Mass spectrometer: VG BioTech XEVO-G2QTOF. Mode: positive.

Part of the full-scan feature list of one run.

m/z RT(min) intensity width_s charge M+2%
130.123 1.36 1.8e2 1 - -
344.082 1.36 1.4e2 3 - -
203.054 1.36 1.2e2 1 - -
172.977 1.37 3.6e2 4 - -
117.053 1.37 2.6e2 3 - -
147.027 1.37 2.3e2 1 - -
292.020 1.37 2.0e2 1 - -
143.031 1.37 1.9e2 2 - -
231.096 1.37 1.8e2 1 - -
345.134 1.37 1.5e2 1 - -
85.028 1.37 2.1e2 2 - -
142.126 1.37 1.8e2 2 - -
290.005 1.37 1.3e2 2 - -
159.968 1.37 1.3e2 4 - -
337.088 1.37 2.6e2 2 - -
198.150 1.37 5.6e2 2 - -
169.036 1.37 5.4e2 4 - -
181.051 1.37 2.4e2 1 - -
162.075 1.37 2.0e2 2 - -
186.951 1.37 1.8e2 1 - -
241.152 1.37 1.6e2 2 - -
172.971 1.37 1.5e2 2 - -
169.039 1.38 3.9e2 1 - -
201.953 1.38 2.4e2 3 - -
113.963 1.38 2.1e2 3 - -
155.974 1.38 2.0e2 3 - -
342.180 1.38 2.0e2 1 - -
161.046 1.38 1.9e2 2 - -
202.948 1.38 1.8e2 1 - -
144.098 1.38 1.4e2 3 - -
137.056 1.38 2.6e2 1 - -
352.044 1.38 1.8e2 1 - -
277.071 1.38 1.7e2 2 - -
277.027 1.38 2.9e2 1 - -
220.113 1.38 1.3e2 1 - -
118.942 1.38 1.7e2 2 - -
143.960 1.38 1.6e2 3 - -
279.101 1.39 1.7e2 1 - -
275.988 1.39 1.2e2 2 - -
181.053 1.39 3.2e2 1 - -
188.131 1.39 1.7e2 4 - -
117.059 1.39 1.4e2 1 - -
223.067 1.39 1.3e2 2 - -
97.028 1.39 1.3e2 1 - -
110.007 1.40 1.4e2 2 - -
84.045 1.40 1.3e2 3 - -
172.095 1.40 2.8e2 1 - -
242.140 1.40 2.1e2 1 - -
127.044 1.40 1.6e2 1 - -
186.076 1.40 1.3e2 7 - -
186.112 1.40 2.1e2 1 - -
307.084 1.40 2.1e2 1 - -
96.959 1.40 2.0e2 1 - -
193.930 1.40 1.4e2 3 - -
110.011 1.40 1.8e2 1 - -
147.030 1.40 1.7e2 1 - -
290.009 1.40 1.5e2 4 - -
291.951 1.41 3.1e2 6 - -
172.982 1.41 1.6e2 1 - -
332.132 1.41 1.3e2 4 - -
142.121 1.41 1.2e2 3 - -
169.981 1.41 1.2e2 3 - -
381.082 1.41 2.1e2 3 - -
153.044 1.41 1.6e2 2 - -
145.051 1.41 2.2e2 2 - -
199.158 1.41 1.3e2 3 - -
337.093 1.44 4.1e2 4 - -
113.965 1.44 3.8e2 3 - -
344.093 1.44 3.0e2 3 - -
162.080 1.44 2.3e2 4 - -
111.013 1.44 1.8e2 2 - -
143.034 1.44 1.6e2 4 - -
210.931 1.44 1.3e2 2 - -
343.911 1.44 1.6e2 3 - -
143.956 1.44 1.6e2 3 - -
158.116 1.44 1.2e2 1 - -
381.077 1.45 2.4e2 3 - -
181.053 1.45 1.9e2 2 - -
223.061 1.45 1.5e2 6 - -
128.950 1.45 4.1e2 10 - -
352.042 1.45 2.4e2 3 - -
116.070 1.45 2.0e2 4 - -
206.014 1.45 1.9e2 3 - -
117.935 1.45 1.6e2 5 - -
138.059 1.45 1.3e2 3 - -
190.109 1.45 1.2e2 1 - -
189.041 1.46 3.6e2 1 - -
202.949 1.46 2.6e2 1 - -
176.090 1.46 1.5e2 2 - -
393.990 1.46 1.8e2 2 - -
156.967 1.46 1.2e2 7 - -
263.955 1.46 1.9e2 5 - -
337.100 1.46 1.5e2 2 - -
159.971 1.46 1.5e2 2 - -
144.103 1.47 3.4e2 4 - -
186.113 1.47 2.3e2 2 - -
158.046 1.47 1.5e2 2 - -
277.028 1.47 2.7e2 4 - -
206.009 1.47 2.4e2 1 - -
393.973 1.47 1.4e2 3 - -
